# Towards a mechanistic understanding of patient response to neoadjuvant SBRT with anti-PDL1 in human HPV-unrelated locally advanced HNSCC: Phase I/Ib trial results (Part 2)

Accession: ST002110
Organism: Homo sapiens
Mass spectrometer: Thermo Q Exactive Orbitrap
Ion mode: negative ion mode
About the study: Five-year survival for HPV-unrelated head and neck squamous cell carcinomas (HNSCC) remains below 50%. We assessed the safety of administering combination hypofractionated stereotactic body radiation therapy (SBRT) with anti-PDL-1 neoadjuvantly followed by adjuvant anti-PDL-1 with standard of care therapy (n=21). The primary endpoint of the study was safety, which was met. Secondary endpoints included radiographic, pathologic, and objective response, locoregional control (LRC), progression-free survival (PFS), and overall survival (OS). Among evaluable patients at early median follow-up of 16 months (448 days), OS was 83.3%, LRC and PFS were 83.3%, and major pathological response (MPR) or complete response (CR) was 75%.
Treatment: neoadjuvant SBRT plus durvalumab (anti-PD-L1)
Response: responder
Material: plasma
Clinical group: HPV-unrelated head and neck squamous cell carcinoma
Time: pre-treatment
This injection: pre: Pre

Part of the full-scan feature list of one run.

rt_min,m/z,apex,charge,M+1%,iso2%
0.46,154.050,6.2e3,-,-,-
0.46,290.775,3.6e3,-,-,-
0.47,149.936,6.3e4,-,-,-
0.47,193.926,4.2e4,-,-,-
0.47,207.941,3.2e4,-,-,-
0.47,236.971,1.8e4,-,-,-
0.47,243.909,1.3e4,-,-,-
0.47,147.920,1.3e4,-,-,-
0.47,136.893,7.7e3,-,-,-
0.47,130.013,7.6e3,-,-,-
0.47,139.907,6.8e3,-,-,-
0.47,207.105,5.2e3,-,-,-
0.47,117.044,4.8e3,-,-,-
0.48,131.035,1.4e4,-,-,-
0.48,293.943,6.8e3,-,-,-
0.48,129.018,6.8e3,-,-,-
0.48,220.995,4.9e3,-,-,-
0.49,101.974,5.3e3,-,-,-
0.49,131.035,9.8e3,-,-,-
0.49,272.899,5.8e3,-,-,-
0.50,177.967,4.5e4,-,-,-
0.50,191.946,8.1e3,-,-,-
0.50,323.884,6.8e3,-,-,-
0.50,112.026,4.9e3,-,-,-
0.51,234.975,5.0e4,-,-,-
0.51,160.938,4.8e4,-,-,-
0.51,146.922,4.7e4,-,-,-
0.51,221.957,3.4e4,-,-,-
0.51,192.928,3.3e4,-,-,-
0.51,220.960,3.1e4,-,-,-
0.51,162.933,2.1e4,-,-,-
0.51,148.918,1.8e4,-,-,-
0.51,163.839,1.4e4,-,-,-
0.51,208.939,1.4e4,-,-,-
0.51,107.925,1.3e4,-,-,-
0.51,270.975,8.8e3,-,-,-
0.51,165.930,8.5e3,-,-,-
0.51,102.932,8.2e3,-,-,-
0.51,196.905,8.2e3,-,-,-
0.51,121.941,7.6e3,-,-,-
0.51,132.943,7.2e3,-,-,-
0.51,119.961,6.3e3,-,-,-
0.51,144.029,6.0e3,-,-,-
0.51,159.040,5.8e3,-,-,-
0.51,125.059,5.2e3,-,-,-
0.51,111.044,5.2e3,-,-,-
0.51,337.900,5.1e3,-,-,-
0.51,176.046,5.1e3,-,-,-
0.51,203.092,4.2e3,-,-,-
0.51,274.932,4.2e3,-,-,-
0.52,92.928,1.3e4,-,-,-
0.54,160.934,3.9e4,-,-,-
0.54,324.499,3.2e4,-,-,-
0.54,324.998,2.5e4,-,-,-
0.54,280.027,2.6e4,-,-,-
0.55,674.034,4.5e4,-,-,-
0.55,503.035,2.0e5,2,49,-
0.55,175.993,1.7e5,-,-,-
0.55,969.130,1.5e5,1,93,60
0.55,260.011,1.4e5,-,-,-
0.55,88.038,1.4e5,-,-,-
0.55,171.498,1.3e5,-,-,-
0.55,345.995,1.2e5,-,-,-
0.55,504.034,1.1e5,-,-,-
0.55,304.000,1.1e5,-,-,-
0.55,931.183,9.2e4,-,-,-
0.55,932.185,9.0e4,1,51,-
0.55,643.102,8.9e4,-,-,-
0.55,605.156,7.8e4,-,-,-
0.55,252.067,7.7e4,-,-,-
0.55,303.002,5.6e4,-,-,-
0.55,380.998,4.2e4,-,-,-
0.55,114.038,3.0e4,-,-,-
0.56,268.081,6.8e4,-,-,-
0.56,311.019,1.2e5,-,-,-
0.57,124.044,1.1e5,-,-,-
0.57,291.494,1.1e5,-,-,-
0.57,331.528,9.6e4,-,-,-
0.57,305.062,6.8e4,-,-,-
0.57,624.126,5.3e4,-,-,-
0.57,87.030,5.0e4,-,-,-
0.58,305.098,1.9e5,-,-,-
0.58,581.158,1.7e5,-,-,-
0.58,157.521,1.6e5,-,-,-
0.58,625.113,1.3e5,-,-,-
0.58,224.072,1.2e5,-,-,-
0.58,201.979,9.3e4,-,-,-
0.58,955.151,8.4e4,-,-,-
0.58,129.066,8.2e4,-,-,-
0.58,211.003,7.7e4,-,-,-
0.58,158.938,7.6e4,-,-,-
0.58,124.014,9.1e4,-,-,-
0.59,973.128,2.1e5,1,57,-
0.59,254.981,2.0e5,-,-,-
0.59,203.103,1.9e5,-,-,-
0.59,288.026,1.4e5,-,-,-
0.59,897.232,1.3e5,-,-,-
0.59,211.987,9.1e4,-,-,-
0.59,171.019,9.1e4,-,-,-
0.59,130.031,8.7e4,-,-,-
0.59,228.075,8.1e4,-,-,-
0.59,77.296,7.2e4,-,-,-
0.59,101.548,6.7e4,-,-,-
0.59,217.082,1.8e5,-,-,-
0.59,202.003,1.8e5,-,-,-
0.59,160.024,1.8e5,-,-,-
0.59,311.037,1.8e5,-,-,-
0.59,283.042,1.7e5,-,-,-
0.59,246.085,1.7e5,-,-,-
0.59,169.976,1.7e5,-,-,-
0.59,175.993,1.6e5,-,-,-
0.59,663.061,1.5e5,-,-,-
0.59,98.963,1.5e5,-,-,-
0.59,627.112,1.5e5,-,-,-
0.59,189.087,1.4e5,-,-,-
0.59,173.092,1.4e5,-,-,-
0.59,185.971,1.4e5,-,-,-
0.59,328.022,1.4e5,-,-,-
0.59,141.981,1.4e5,-,-,-
0.59,226.974,1.4e5,-,-,-
0.59,239.034,1.2e5,-,-,-
0.59,114.932,1.1e5,-,-,-
0.59,174.979,1.1e5,-,-,-
0.59,184.985,1.1e5,-,-,-
0.59,217.015,1.0e5,-,-,-
0.59,270.053,9.5e4,-,-,-
0.59,298.011,9.4e4,-,-,-
0.59,159.968,9.0e4,-,-,-
0.59,290.100,8.9e4,-,-,-
0.59,214.003,8.7e4,-,-,-
0.59,117.927,8.2e4,-,-,-
0.59,125.985,8.1e4,-,-,-
0.59,310.013,7.6e4,-,-,-
0.59,632.104,6.7e4,-,-,-
0.59,110.007,6.3e4,-,-,-
0.59,141.066,6.0e4,-,-,-
0.60,651.079,2.0e5,2,89,-
0.60,659.568,1.7e5,-,-,-
0.60,207.014,1.6e5,-,-,-
0.60,197.000,1.4e5,-,-,-
0.60,697.013,1.4e5,-,-,-
0.60,337.020,1.4e5,-,-,-
0.60,212.065,1.2e5,-,-,-
0.60,240.990,1.2e5,-,-,-
0.60,496.045,1.1e5,-,-,-
0.60,224.065,8.7e4,-,-,-
0.60,140.001,8.3e4,-,-,-
0.60,619.105,8.1e4,-,-,-
0.60,216.990,8.0e4,-,-,-
0.60,244.000,7.6e4,-,-,-
0.60,97.966,6.0e4,-,-,-
0.60,563.115,2.0e5,-,-,-
0.60,340.014,1.6e5,-,-,-
0.60,521.056,1.6e5,-,-,-
0.60,397.005,1.4e5,-,-,-
0.60,478.071,1.2e5,-,-,-
0.60,97.958,1.2e5,-,-,-
0.60,194.927,1.2e5,-,-,-
0.60,176.001,1.1e5,-,-,-
0.61,84.027,7.2e4,-,-,-
0.61,108.019,1.0e5,-,-,-
0.61,99.990,9.2e4,-,-,-
0.62,545.105,1.6e5,-,-,-
0.62,462.068,1.1e5,-,-,-
0.62,505.035,9.3e4,-,-,-
0.62,136.050,1.9e5,-,-,-
0.62,171.005,1.5e5,-,-,-
0.62,102.055,1.5e5,-,-,-
0.62,355.088,1.4e5,-,-,-
0.62,88.987,1.4e5,-,-,-
0.62,115.002,1.2e5,-,-,-
0.62,185.056,1.2e5,-,-,-
0.62,168.029,1.1e5,-,-,-
0.62,114.018,1.1e5,-,-,-
0.62,152.045,9.8e4,-,-,-
0.62,188.056,9.3e4,-,-,-
0.62,140.045,9.1e4,-,-,-
0.62,171.040,8.8e4,-,-,-
0.62,102.018,8.6e4,-,-,-
0.62,285.989,7.7e4,-,-,-
0.62,212.020,6.8e4,-,-,-
0.62,99.007,6.6e4,-,-,-
0.62,100.002,6.1e4,-,-,-
0.62,88.003,6.1e4,-,-,-
0.63,256.990,2.0e5,-,-,-
0.63,175.071,1.7e5,-,-,-
0.63,122.035,1.5e5,-,-,-
0.63,308.098,1.4e5,-,-,-
0.63,160.841,1.3e5,-,-,-
0.63,191.055,1.2e5,-,-,-
0.63,160.060,9.9e4,-,-,-
0.63,162.838,9.4e4,-,-,-
0.63,200.836,7.7e4,-,-,-
0.63,248.863,1.3e5,-,-,-
0.63,250.860,1.0e5,-,-,-
0.64,84.008,1.6e5,-,-,-
0.64,96.008,1.2e5,-,-,-
0.64,359.990,7.5e4,-,-,-
0.65,230.899,1.8e5,-,-,-
0.65,111.019,1.7e5,-,-,-
0.65,296.890,1.6e5,-,-,-
0.65,110.023,1.0e5,-,-,-
0.65,144.029,8.3e4,-,-,-
0.66,364.961,1.8e5,-,-,-
0.66,186.956,1.8e5,-,-,-
0.66,254.944,1.7e5,-,-,-
0.66,125.034,1.6e5,-,-,-
0.66,103.951,1.4e5,-,-,-
0.66,189.040,1.4e5,-,-,-
0.66,134.035,1.2e5,-,-,-
0.66,137.034,8.7e4,-,-,-
0.66,402.938,1.9e5,-,-,-
0.66,238.931,1.9e5,-,-,-
0.66,364.978,1.9e5,-,-,-
0.66,183.015,1.8e5,-,-,-
0.66,432.966,1.8e5,-,-,-
0.66,580.960,1.8e5,-,-,-
0.66,432.927,1.7e5,-,-,-
0.66,336.947,1.7e5,-,-,-
0.66,309.068,1.6e5,-,-,-
0.66,528.946,1.5e5,-,-,-
0.66,460.959,1.4e5,-,-,-
0.66,142.011,1.4e5,-,-,-
0.66,296.952,1.4e5,-,-,-
0.66,484.941,1.3e5,-,-,-
0.66,107.024,1.3e5,-,-,-
0.66,514.930,1.3e5,-,-,-
0.66,594.975,1.3e5,-,-,-
0.66,418.950,1.2e5,-,-,-
0.66,350.945,1.1e5,-,-,-
0.66,254.926,1.1e5,-,-,-
0.66,596.933,9.7e4,-,-,-
0.66,470.925,6.7e4,-,-,-
0.67,91.029,2.0e5,-,-,-
0.67,350.924,1.7e5,-,-,-
0.67,285.989,1.6e5,-,-,-
0.67,222.049,1.4e5,-,-,-
0.67,282.937,1.4e5,-,-,-
0.67,260.975,1.3e5,-,-,-
0.67,687.007,1.2e5,-,-,-
0.67,567.006,1.1e5,-,-,-
0.67,377.055,1.0e5,-,-,-
0.67,125.023,1.0e5,-,-,-
0.67,72.008,9.5e4,-,-,-
0.67,633.035,8.7e4,-,-,-
0.67,173.496,8.3e4,-,-,-
0.67,148.050,7.6e4,-,-,-
0.67,401.130,1.6e5,-,-,-
0.67,236.065,1.5e5,-,-,-
0.67,701.023,7.5e4,-,-,-
0.67,418.912,5.5e4,-,-,-
0.68,172.014,1.7e5,-,-,-
0.68,278.062,1.5e5,-,-,-
0.68,261.007,1.2e5,-,-,-
0.68,320.034,1.0e5,-,-,-
0.68,109.985,3.9e4,-,-,-
0.68,168.077,1.9e5,-,-,-
0.68,100.021,1.9e5,-,-,-
0.68,144.011,1.8e5,-,-,-
0.68,73.028,1.8e5,-,-,-
0.68,334.050,1.7e5,-,-,-
0.68,430.068,1.7e5,-,-,-
0.68,280.097,1.7e5,-,-,-
0.68,444.084,1.6e5,-,-,-
0.68,213.058,1.6e5,-,-,-
0.68,128.070,1.4e5,-,-,-
0.68,371.098,1.4e5,-,-,-
0.68,416.053,1.3e5,-,-,-
0.68,213.085,1.3e5,-,-,-
0.68,199.058,1.3e5,-,-,-
0.68,107.049,1.2e5,-,-,-
0.68,252.046,1.2e5,-,-,-
0.68,501.099,1.1e5,-,-,-
0.68,204.066,1.0e5,-,-,-
0.68,286.997,5.2e4,-,-,-
0.68,166.007,4.6e4,-,-,-
0.69,634.993,1.3e5,-,-,-
0.69,100.932,2.1e5,-,-,-
0.69,130.943,1.5e5,-,-,-
0.69,404.958,1.1e5,-,-,-
0.69,472.945,1.1e5,-,-,-
0.69,486.961,7.8e4,-,-,-
0.69,716.996,6.4e4,-,-,-
0.69,123.055,6.1e4,-,-,-
0.69,770.968,6.1e4,-,-,-
0.69,336.971,4.9e4,-,-,-
0.69,568.902,4.1e4,-,-,-
0.69,650.967,4.1e4,-,-,-
0.70,145.097,2.1e5,-,-,-
0.70,620.978,2.0e5,1,18,-
0.70,238.994,1.7e5,-,-,-
0.70,688.965,1.6e5,-,-,-
0.70,672.992,1.5e5,-,-,-
0.70,702.981,1.2e5,-,-,-
0.70,674.950,1.2e5,-,-,-
0.70,390.943,1.1e5,-,-,-
0.70,199.069,1.0e5,-,-,-
0.70,568.964,8.0e4,-,-,-
0.70,636.952,7.6e4,-,-,-
0.70,756.953,6.8e4,-,-,-
0.70,322.955,6.1e4,-,-,-
0.70,690.924,5.6e4,-,-,-
0.70,144.972,5.1e4,-,-,-
0.70,754.994,4.9e4,-,-,-
0.70,664.920,4.7e4,-,-,-
0.70,784.984,4.6e4,-,-,-
0.71,458.930,8.7e4,-,-,-
0.71,622.936,8.4e4,-,-,-
0.71,704.939,6.8e4,-,-,-
0.71,85.039,5.8e4,-,-,-
0.71,740.980,5.5e4,-,-,-
0.71,293.012,5.2e4,-,-,-
0.71,308.940,4.2e4,-,-,-
0.71,634.932,3.5e4,-,-,-
0.71,224.999,2.9e4,-,-,-
0.71,113.992,2.6e4,-,-,-
0.71,554.948,1.2e5,-,-,-
0.71,252.121,7.0e4,-,-,-
0.71,486.899,4.8e4,-,-,-
0.71,553.994,3.2e4,-,-,-
0.72,592.947,1.9e5,-,-,-
0.72,540.933,1.3e5,-,-,-
0.72,658.976,1.2e5,-,-,-
0.72,660.934,1.2e5,-,-,-
0.72,644.961,1.1e5,-,-,-
0.72,526.917,9.8e4,-,-,-
0.72,263.979,9.6e4,-,-,-
0.72,608.921,7.6e4,-,-,-
0.72,676.908,6.8e4,-,-,-
0.72,742.937,6.5e4,-,-,-
0.72,171.121,6.4e4,-,-,-
0.72,120.055,6.0e4,-,-,-
0.72,726.965,5.2e4,-,-,-
0.72,838.956,5.1e4,-,-,-
0.72,648.947,5.1e4,-,-,-
0.72,728.922,4.7e4,-,-,-
0.72,264.980,3.7e4,-,-,-
0.72,246.960,3.5e4,-,-,-
0.72,293.969,3.5e4,-,-,-
0.72,444.953,3.2e4,-,-,-
0.72,338.905,3.1e4,-,-,-
0.72,335.047,3.0e4,-,-,-
0.72,284.916,2.6e4,-,-,-
0.72,404.935,2.5e4,-,-,-
0.72,608.962,2.0e4,-,-,-
0.73,292.087,1.7e4,-,-,-
0.74,562.957,1.5e5,-,-,-
0.74,238.106,9.6e4,-,-,-
0.74,512.902,5.6e4,-,-,-
0.74,362.950,3.5e4,-,-,-
0.74,810.925,3.4e4,-,-,-
0.74,456.909,3.1e4,-,-,-
0.74,796.909,2.9e4,-,-,-
0.75,496.928,1.7e5,-,-,-
0.75,466.938,1.7e5,-,-,-
0.75,414.925,1.6e5,-,-,-
0.75,578.931,1.6e5,-,-,-
0.75,264.934,1.5e5,-,-,-
0.75,384.935,1.5e5,-,-,-
0.75,332.922,1.4e5,-,-,-
0.75,482.912,1.2e5,-,-,-
0.75,564.915,1.2e5,-,-,-
0.75,548.941,1.2e5,-,-,-
0.75,306.919,1.0e5,-,-,-
0.75,400.909,8.9e4,-,-,-
0.75,630.945,8.1e4,-,-,-
0.75,646.919,8.0e4,-,-,-
0.75,468.897,7.0e4,-,-,-
0.75,594.905,6.5e4,-,-,-
0.75,444.914,6.5e4,-,-,-
0.75,534.925,6.3e4,-,-,-
0.75,550.899,6.2e4,-,-,-
0.75,632.904,6.1e4,-,-,-
0.75,362.912,6.0e4,-,-,-
0.75,388.922,5.8e4,-,-,-
0.75,580.889,5.6e4,-,-,-
0.75,662.893,5.3e4,-,-,-
0.75,618.887,5.2e4,-,-,-
0.75,452.923,5.2e4,-,-,-
0.75,616.929,4.7e4,-,-,-
0.75,404.896,4.6e4,-,-,-
0.75,430.899,4.5e4,-,-,-
0.75,472.883,4.3e4,-,-,-
0.75,308.916,4.1e4,-,-,-
0.75,714.906,4.1e4,-,-,-
0.75,361.957,4.0e4,-,-,-
0.75,322.893,3.9e4,-,-,-
0.75,498.886,3.9e4,-,-,-
0.75,712.949,3.8e4,-,-,-
0.75,700.892,3.6e4,-,-,-
0.75,374.906,3.5e4,-,-,-
0.75,536.884,3.4e4,-,-,-
0.75,554.887,3.4e4,-,-,-
0.75,602.913,3.4e4,-,-,-
0.75,348.896,3.0e4,-,-,-
0.75,540.871,2.8e4,-,-,-
0.75,390.880,2.7e4,-,-,-
0.75,648.876,2.5e4,-,-,-
0.75,524.897,2.4e4,-,-,-
0.75,357.029,2.1e4,-,-,-
